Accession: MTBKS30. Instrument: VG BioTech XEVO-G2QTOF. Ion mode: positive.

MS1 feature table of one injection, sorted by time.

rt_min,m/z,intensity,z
2.14,88.114,3.2e2,-
2.14,113.963,1.5e2,-
2.17,111.020,3.0e2,-
2.17,148.062,2.0e2,-
2.17,88.110,1.4e2,-
2.17,272.082,1.3e2,-
2.17,345.143,2.6e2,-
2.17,130.048,2.3e2,-
2.17,308.200,2.0e2,-
2.17,253.156,1.6e2,-
2.17,158.001,1.6e2,-
2.17,190.102,1.2e2,-
2.17,128.950,3.3e2,-
2.17,307.084,3.3e2,2
2.17,150.073,3.3e2,-
2.17,337.094,2.5e2,-
2.17,166.087,2.0e2,-
2.17,300.150,1.9e2,-
2.17,148.059,1.7e2,-
2.17,356.110,1.2e2,-
2.18,321.099,2.2e2,-
2.18,98.983,1.4e2,-
2.18,113.059,1.3e2,-
2.18,345.151,1.2e2,-
2.18,129.017,1.6e2,-
2.18,271.079,3.2e2,-
2.18,111.042,1.5e2,-
2.19,129.053,2.3e2,-
2.19,184.986,1.5e2,-
2.19,538.120,1.2e2,-
2.19,156.965,1.2e2,-
2.19,157.048,3.0e2,-
2.19,371.099,2.6e2,-
2.19,147.065,2.0e2,-
2.20,286.124,1.7e2,-
2.20,111.045,1.6e2,-
2.20,106.064,1.3e2,-
2.20,426.031,2.0e2,-
2.21,467.048,1.7e2,-
2.21,186.960,1.5e2,-
2.21,154.988,1.2e2,-
2.21,153.054,1.7e2,-
2.21,249.127,1.5e2,-
2.21,123.045,1.2e2,-
2.21,179.035,1.2e2,-
2.22,248.138,2.2e2,-
2.22,234.110,1.9e2,-
2.23,368.101,2.8e2,-
2.23,84.042,1.8e2,-
2.23,127.049,1.2e2,-
2.24,84.045,1.8e2,-
2.24,249.122,1.7e2,-
2.24,337.095,1.9e2,-
2.24,308.199,1.4e2,-
2.24,378.127,1.2e2,-
2.24,307.080,2.1e2,-
2.24,112.016,1.3e2,-
2.25,138.052,1.7e2,-
2.25,182.986,1.5e2,-
2.25,147.043,1.2e2,-
2.26,308.095,3.3e2,-
2.27,243.041,1.4e2,-
2.27,138.092,1.1e2,-
2.28,113.964,2.2e2,-
2.28,121.065,2.0e2,-
2.28,190.083,1.2e2,-
2.28,153.124,1.2e2,-
2.29,157.046,1.3e2,-
2.29,110.020,2.2e2,-
2.29,517.163,1.4e2,-
2.29,158.576,1.3e2,-
2.29,542.233,1.2e2,-
2.30,135.068,3.7e2,-
2.30,474.105,1.2e2,-
2.33,308.088,3.7e2,-
2.34,127.075,1.7e2,-
2.34,709.194,1.9e2,-
2.34,180.137,1.7e2,-
2.34,165.052,1.3e2,-
2.35,415.101,3.6e2,-
2.35,182.985,1.9e2,-
2.35,128.948,3.6e2,-
2.35,198.085,2.3e2,-
2.35,307.088,2.1e2,-
2.35,287.128,1.2e2,-
2.36,141.959,3.4e2,-
2.36,198.081,2.2e2,-
2.36,136.111,1.7e2,-
2.36,182.961,1.2e2,-
2.36,154.991,1.9e2,-
2.36,127.077,1.8e2,-
2.37,128.951,3.6e2,-
2.37,165.057,1.7e2,-
2.37,137.062,1.2e2,-
2.37,182.982,2.0e2,-
2.37,384.103,1.8e2,-
2.37,355.151,1.5e2,-
2.37,233.073,1.5e2,-
2.37,180.094,1.5e2,-
2.37,179.048,1.2e2,-
